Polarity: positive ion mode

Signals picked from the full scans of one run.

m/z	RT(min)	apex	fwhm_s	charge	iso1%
313.908	12.47	1.3e1	8	-	-
281.056	12.47	1.1e1	15	-	-
484.400	12.47	8.1e0	8	-	-
172.991	12.47	5.1e0	8	-	-
108.516	12.48	1.4e1	20	-	-
111.520	12.48	1.2e1	11	-	-
118.968	12.48	1.1e1	8	-	-
133.931	12.48	6.1e0	11	-	-
154.964	12.52	1.5e1	7	-	-
185.928	12.52	1.3e1	12	-	-
183.922	12.52	6.1e0	8	-	-
205.086	12.53	2.2e1	8	-	-
381.084	12.53	1.9e1	9	-	-
109.971	12.53	1.1e1	4	-	-
254.861	12.53	9.1e0	13	-	-
221.988	12.53	8.1e0	9	-	-
291.895	12.55	1.4e1	8	-	-
109.513	12.57	7.1e0	10	-	-
187.923	12.58	2.0e1	16	-	-
391.282	12.58	1.1e1	17	-	-
125.968	12.58	1.0e1	23	-	-
102.126	12.58	6.1e0	4	-	-
158.965	12.60	1.9e1	11	-	-
114.961	12.60	1.1e1	8	-	-
100.110	12.60	4.1e0	6	-	-
114.078	12.60	4.1e0	8	-	-
119.963	12.62	1.2e1	15	-	-
135.929	12.62	6.1e0	18	-	-
241.882	12.64	2.0e1	8	-	-
153.959	12.64	1.1e1	19	-	-
600.461	12.64	6.1e0	8	-	-
101.071	12.65	2.1e1	29	-	-
182.966	12.69	2.6e1	10	-	-
223.993	12.69	1.6e1	10	-	-
119.960	12.69	1.4e1	19	-	-
147.936	12.70	1.8e1	9	-	-
142.996	12.70	1.6e1	11	-	-
102.506	12.72	1.0e1	10	-	-
159.970	12.72	9.4e0	14	-	-
189.932	12.72	7.1e0	10	-	-
293.887	12.77	1.5e1	11	-	-
482.825	12.77	8.1e0	9	-	-
279.162	12.77	6.1e0	14	-	-
380.340	12.77	4.1e0	10	-	-
186.977	12.79	2.8e1	9	-	-
114.967	12.79	1.4e1	9	-	-
116.962	12.79	1.0e1	11	-	-
149.022	12.79	1.0e1	16	-	-
137.964	12.81	1.9e1	11	-	-
296.910	12.81	4.1e0	11	-	-
141.963	12.82	2.6e1	13	-	-
161.972	12.82	8.1e0	9	-	-
186.984	12.86	2.2e1	7	-	-
158.966	12.86	1.6e1	8	-	-
128.029	12.86	7.1e0	31	-	-
108.515	12.87	1.4e1	16	-	-
185.988	12.87	8.1e0	7	-	-
142.991	12.89	2.3e1	19	-	-
111.520	12.89	1.7e1	9	-	-
154.972	12.89	1.3e1	8	-	-
313.905	12.89	8.1e0	8	-	-
291.888	12.92	1.5e1	13	-	-
183.964	12.92	8.1e0	9	-	-
101.074	12.94	2.1e1	8	-	-
184.924	12.94	1.0e1	33	-	-
108.520	12.96	1.2e1	8	-	-
102.011	12.96	5.1e0	8	-	-
171.147	12.96	5.1e0	9	-	-
187.924	12.98	1.0e1	8	-	-
702.539	12.98	5.1e0	11	-	-
454.372	12.98	3.0e0	16	-	-
141.959	12.99	2.5e1	16	-	-
245.879	12.99	2.0e1	15	-	-
241.884	12.99	1.7e1	24	-	-
141.991	12.99	1.2e1	8	-	-
124.962	12.99	9.1e0	6	-	-
370.783	12.99	5.1e0	15	-	-
147.931	13.01	9.2e0	12	-	-
149.026	13.01	9.1e0	10	-	-
144.967	13.03	1.2e1	8	-	-
102.093	13.03	1.0e1	6	-	-
128.028	13.03	8.1e0	9	-	-
183.958	13.06	6.1e0	5	-	-
100.428	13.06	3.5e0	9	-	-
572.436	13.06	3.0e0	9	-	-
102.508	13.08	1.4e1	52	-	-
108.905	13.08	7.2e0	30	-	-
124.965	13.08	6.9e0	7	-	-
189.928	13.08	6.1e0	9	-	-
102.968	13.08	5.1e0	6	-	-
154.970	13.09	1.2e1	6	-	-
103.960	13.09	9.1e0	17	-	-
245.874	13.11	1.7e1	6	-	-
363.773	13.11	3.0e0	8	-	-
184.923	13.13	6.0e0	9	-	-
102.005	13.13	4.1e0	10	-	-
509.391	13.13	3.0e0	7	-	-
135.974	13.15	1.8e1	18	-	-
135.970	13.18	1.5e1	15	-	-
158.964	13.18	1.1e1	9	-	-
100.086	13.18	4.4e0	6	-	-
186.979	13.20	2.4e1	17	-	-
137.967	13.20	1.5e1	21	-	-
181.927	13.20	1.1e1	11	-	-
112.516	13.20	1.0e1	8	-	-
128.032	13.20	8.1e0	11	-	-
267.890	13.20	8.1e0	9	-	-
112.960	13.20	6.1e0	14	-	-
102.129	13.20	5.1e0	27	-	-
147.956	13.23	1.1e1	12	-	-
153.960	13.23	6.1e0	8	-	-
242.882	13.23	5.1e0	10	-	-
171.150	13.23	5.1e0	8	-	-
284.908	13.25	9.1e0	6	-	-
124.962	13.25	8.1e0	8	-	-
655.291	13.25	6.1e0	9	-	-
100.141	13.25	3.0e0	9	-	-
101.072	13.26	2.8e1	32	-	-
149.023	13.26	1.4e1	4	-	-
149.934	13.26	1.1e1	16	-	-
156.993	13.26	1.1e1	12	-	-
153.131	13.26	5.1e0	11	-	-
187.926	13.28	1.4e1	16	-	-
283.266	13.28	8.2e0	6	-	-
252.859	13.30	1.5e1	10	-	-
291.892	13.32	1.9e1	12	-	-
158.962	13.32	1.2e1	11	-	-
281.054	13.32	8.1e0	13	-	-
256.909	13.32	6.1e0	11	-	-
184.928	13.33	9.1e0	10	-	-
482.410	13.33	7.1e0	5	-	-
615.484	13.35	8.8e0	6	-	-
100.960	13.37	2.3e1	32	-	-
111.520	13.37	1.5e1	19	-	-
185.925	13.37	1.1e1	6	-	-
144.966	13.37	1.0e1	6	-	-
282.280	13.38	1.7e1	12	-	-
113.014	13.40	1.4e1	5	-	-
293.887	13.40	9.7e0	9	-	-
244.884	13.40	8.1e0	11	-	-
111.120	13.40	8.1e0	9	-	-
223.983	13.42	1.4e1	10	-	-
570.460	13.43	1.8e1	15	-	-
119.959	13.43	1.5e1	9	-	-
153.131	13.43	1.1e1	11	-	-
111.116	13.43	1.0e1	7	-	-
187.984	13.43	4.1e0	5	-	-
184.931	13.45	1.1e1	19	-	-
313.903	13.45	1.0e1	9	-	-
172.983	13.45	5.5e0	9	-	-
639.282	13.49	1.9e1	10	-	-
112.518	13.49	8.1e0	7	-	-
125.965	13.49	6.1e0	14	-	-
137.963	13.52	1.3e1	13	-	-
158.962	13.52	1.1e1	15	-	-
181.928	13.52	9.1e0	8	-	-
102.007	13.52	6.1e0	6	-	-
118.963	13.52	5.1e0	6	-	-
661.537	13.52	3.0e0	14	-	-
110.977	13.54	5.0e0	7	-	-
111.521	13.55	1.6e1	5	-	-
250.860	13.55	1.5e1	8	-	-
391.279	13.55	1.2e1	10	-	-
639.150	13.55	5.1e0	8	-	-
156.990	13.57	1.1e1	6	-	-
656.275	13.57	4.1e0	8	-	-
703.549	13.59	1.4e1	9	-	-
526.437	13.59	1.4e1	14	-	-
644.487	13.59	1.0e1	10	-	-
186.978	13.60	2.7e1	6	-	-
659.512	13.60	1.7e1	15	-	-
834.635	13.60	9.1e0	8	-	-
101.110	13.60	4.1e0	8	-	-
149.933	13.62	1.4e1	18	-	-
109.515	13.62	4.1e0	11	-	-
658.499	13.66	2.5e1	10	-	-
161.972	13.66	8.1e0	9	-	-
250.862	13.67	1.2e1	7	-	-
556.432	13.69	1.1e1	9	-	-
540.426	13.69	9.1e0	6	-	-
124.965	13.69	8.1e0	8	-	-
246.886	13.69	6.1e0	12	-	-
410.328	13.69	5.1e0	8	-	-
141.961	13.71	3.0e1	6	-	-
482.817	13.71	3.0e0	7	-	-
512.412	13.72	1.0e1	17	-	-
834.618	13.72	1.0e1	5	-	-
101.070	13.74	2.7e1	18	-	-
804.599	13.74	9.1e0	11	-	-
241.884	13.76	1.4e1	17	-	-
183.921	13.76	5.1e0	9	-	-
112.515	13.77	1.0e1	7	-	-
338.347	13.77	7.1e0	13	-	-
391.286	13.79	1.2e1	8	-	-
452.391	13.79	1.2e1	6	-	-
128.035	13.79	1.0e1	9	-	-
363.316	13.79	7.1e0	5	-	-
394.348	13.81	1.0e1	7	-	-
795.573	13.81	4.2e0	7	-	-
703.538	13.83	2.9e1	16	-	-
142.991	13.83	2.0e1	6	-	-
252.858	13.83	1.0e1	11	-	-
308.875	13.83	4.1e0	7	-	-
135.972	13.84	1.9e1	4	-	-
291.888	13.84	1.1e1	6	-	-
114.958	13.84	8.1e0	12	-	-
328.278	13.84	6.1e0	6	-	-
628.487	13.86	1.0e1	14	-	-
686.521	13.86	1.0e1	8	-	-
597.447	13.86	1.0e1	12	-	-
659.513	13.88	3.0e1	18	-	-
149.934	13.88	1.8e1	7	-	-
181.926	13.88	1.0e1	9	-	-
619.430	13.88	5.1e0	6	-	-
128.947	13.88	3.0e0	9	-	-
615.479	13.89	2.5e1	10	-	-
584.482	13.91	1.1e1	8	-	-
108.517	13.91	1.0e1	8	-	-
597.461	13.91	9.1e0	9	-	-
111.969	13.91	4.1e0	8	-	-
102.095	13.93	7.1e0	6	-	-
112.517	13.94	1.1e1	8	-	-
528.425	13.94	1.0e1	4	-	-
250.866	13.96	1.3e1	10	-	-
185.924	13.96	9.1e0	5	-	-
110.021	13.96	5.1e0	9	-	-
790.580	13.98	2.9e1	7	-	-
186.986	13.98	1.8e1	13	-	-
223.991	13.98	1.7e1	19	-	-
245.883	14.00	2.5e1	24	-	-
139.986	14.00	2.3e1	31	-	-
729.543	14.00	9.1e0	14	-	-
183.961	14.00	9.1e0	5	-	-
600.447	14.00	5.1e0	8	-	-
126.966	14.00	5.1e0	7	-	-
747.568	14.01	2.6e1	8	-	-
108.515	14.01	8.1e0	18	-	-
468.396	14.01	3.0e0	4	-	-
223.065	14.03	2.6e1	9	-	-
484.377	14.03	9.1e0	15	-	-
179.070	14.03	7.1e0	9	-	-
482.820	14.03	6.1e0	9	-	-
149.932	14.05	1.3e1	7	-	-
174.969	14.05	7.1e0	8	-	-
109.514	14.05	5.1e0	13	-	-
241.884	14.06	1.1e1	8	-	-
100.962	14.06	1.1e1	7	-	-
185.928	14.06	8.4e0	8	-	-
118.962	14.06	4.8e0	9	-	-
111.521	14.08	8.1e0	4	-	-
452.398	14.10	1.2e1	12	-	-
466.391	14.10	7.1e0	8	-	-
703.543	14.11	2.4e1	16	-	-
408.369	14.11	1.5e1	11	-	-
716.556	14.11	1.4e1	17	-	-
283.256	14.11	1.3e1	10	-	-
135.968	14.11	8.1e0	9	-	-
661.237	14.13	1.2e1	11	-	-
391.287	14.15	1.8e1	19	-	-
102.087	14.15	1.0e1	12	-	-
615.485	14.17	2.4e1	10	-	-
452.390	14.17	1.7e1	8	-	-
685.498	14.17	7.1e0	6	-	-
116.966	14.17	6.1e0	15	-	-
597.456	14.18	1.4e1	8	-	-
672.533	14.18	1.2e1	7	-	-
111.516	14.18	1.1e1	6	-	-
619.432	14.18	7.1e0	10	-	-
100.955	14.20	6.9e0	8	-	-
141.961	14.22	2.0e1	10	-	-
187.926	14.22	1.0e1	6	-	-
158.961	14.23	1.4e1	5	-	-
284.911	14.23	1.2e1	6	-	-
291.887	14.23	9.1e0	6	-	-
153.133	14.23	5.1e0	8	-	-
554.461	14.25	1.0e1	10	-	-
527.437	14.27	2.4e1	12	-	-
133.974	14.27	2.4e1	16	-	-
427.372	14.28	2.6e1	11	-	-
746.577	14.28	1.9e1	10	-	-
540.446	14.28	1.6e1	18	-	-
250.865	14.28	1.2e1	9	-	-
440.363	14.28	1.1e1	8	-	-
790.597	14.28	1.1e1	11	-	-
427.380	14.30	2.6e1	18	-	-
510.431	14.30	1.0e1	8	-	-
128.029	14.30	9.1e0	6	-	-
108.518	14.30	5.1e0	8	-	-
223.989	14.34	1.5e1	6	-	-
184.924	14.34	6.1e0	13	-	-
716.551	14.35	1.5e1	14	-	-
438.386	14.37	1.9e1	14	-	-
338.337	14.37	1.0e1	9	-	-
293.900	14.37	8.1e0	10	-	-
394.345	14.37	6.1e0	10	-	-
245.884	14.39	2.3e1	27	-	-
778.537	14.39	2.0e1	16	-	-
149.934	14.39	1.1e1	9	-	-
615.482	14.39	1.1e1	13	-	-
145.956	14.40	3.0e1	53	-	-
438.377	14.40	1.3e1	10	-	-
291.896	14.40	1.0e1	7	-	-
119.960	14.40	8.1e0	7	-	-
528.418	14.40	7.8e0	9	-	-
396.324	14.40	6.1e0	13	-	-
133.978	14.42	1.8e1	16	-	-
113.015	14.42	7.5e0	13	-	-
241.885	14.44	1.3e1	7	-	-
628.492	14.44	1.1e1	11	-	-
367.194	14.44	1.1e1	5	-	-
153.129	14.44	1.0e1	6	-	-
487.359	14.44	6.9e0	10	-	-
392.279	14.45	1.2e1	5	-	-
156.993	14.45	8.1e0	19	-	-
223.061	14.45	7.1e0	6	-	-
295.884	14.45	4.1e0	10	-	-
133.936	14.45	4.1e0	5	-	-
712.466	14.47	8.1e0	11	-	-
642.499	14.47	7.1e0	7	-	-
179.069	14.51	1.0e1	3	-	-
584.464	14.51	9.1e0	9	-	-
570.460	14.52	2.5e1	5	-	-
128.032	14.52	6.1e0	22	-	-
109.515	14.54	4.1e0	5	-	-
658.505	14.56	2.7e1	22	-	-
284.904	14.56	1.1e1	5	-	-
161.965	14.56	5.1e0	8	-	-
141.957	14.59	1.4e1	10	-	-
149.020	14.59	1.1e1	15	-	-
364.347	14.59	6.1e0	8	-	-
111.521	14.61	9.1e0	20	-	-
223.061	14.61	6.1e0	6	-	-
144.960	14.61	5.1e0	6	-	-
108.516	14.62	7.1e0	17	-	-
137.968	14.62	6.1e0	6	-	-
637.302	14.64	1.8e1	4	-	-
438.377	14.64	1.7e1	7	-	-
540.452	14.64	7.1e0	6	-	-
740.522	14.64	5.1e0	9	-	-
245.880	14.66	1.9e1	6	-	-
139.991	14.66	1.7e1	12	-	-
102.508	14.66	9.1e0	13	-	-
223.992	14.68	1.8e1	22	-	-
659.501	14.68	9.1e0	10	-	-
512.416	14.68	7.1e0	9	-	-
497.418	14.68	6.1e0	8	-	-
746.569	14.69	1.5e1	14	-	-
149.931	14.71	1.7e1	7	-	-
147.935	14.71	1.4e1	8	-	-
149.025	14.71	1.0e1	8	-	-
528.424	14.71	7.1e0	6	-	-
352.313	14.71	5.1e0	14	-	-
298.082	14.71	5.1e0	5	-	-
482.401	14.73	1.9e1	4	-	-
140.996	14.74	2.5e1	12	-	-
172.984	14.74	1.0e1	6	-	-
410.344	14.74	8.1e0	8	-	-
135.973	14.74	7.1e0	11	-	-
187.927	14.76	9.1e0	12	-	-
108.519	14.76	8.1e0	7	-	-
571.456	14.76	7.1e0	12	-	-
595.178	14.76	5.1e0	9	-	-
181.925	14.76	4.1e0	8	-	-
628.478	14.78	8.7e0	9	-	-
171.153	14.78	5.1e0	8	-	-
103.961	14.79	1.2e1	18	-	-
556.443	14.79	6.1e0	11	-	-
119.957	14.79	5.1e0	10	-	-
153.128	14.81	1.1e1	13	-	-
283.271	14.83	1.6e1	14	-	-
297.082	14.83	1.2e1	15	-	-
137.962	14.83	8.1e0	6	-	-
100.952	14.83	5.1e0	12	-	-
179.067	14.85	8.1e0	11	-	-
377.318	14.85	7.1e0	6	-	-
715.203	14.86	1.1e1	9	-	-
440.363	14.86	9.1e0	10	-	-
170.096	14.88	1.1e1	13	-	-
147.932	14.88	1.1e1	6	-	-
284.916	14.88	9.1e0	6	-	-
183.962	14.88	6.1e0	6	-	-
747.560	14.88	6.1e0	10	-	-
716.558	14.90	1.1e1	12	-	-
427.381	14.90	1.1e1	21	-	-
496.416	14.91	1.1e1	6	-	-
540.441	14.93	1.0e1	9	-	-
791.210	14.93	6.1e0	8	-	-
658.518	14.95	2.2e1	11	-	-
297.092	14.96	1.1e1	4	-	-
378.343	14.96	5.1e0	5	-	-
570.460	14.98	1.8e1	5	-	-
338.343	14.98	1.6e1	6	-	-
313.910	14.98	1.1e1	17	-	-
236.167	14.98	1.0e1	5	-	-
119.962	14.98	7.1e0	8	-	-
153.130	15.00	1.1e1	8	-	-
142.097	15.00	8.8e0	9	-	-
537.179	15.00	6.6e0	9	-	-
487.361	15.00	5.1e0	13	-	-
181.923	15.00	5.1e0	9	-	-
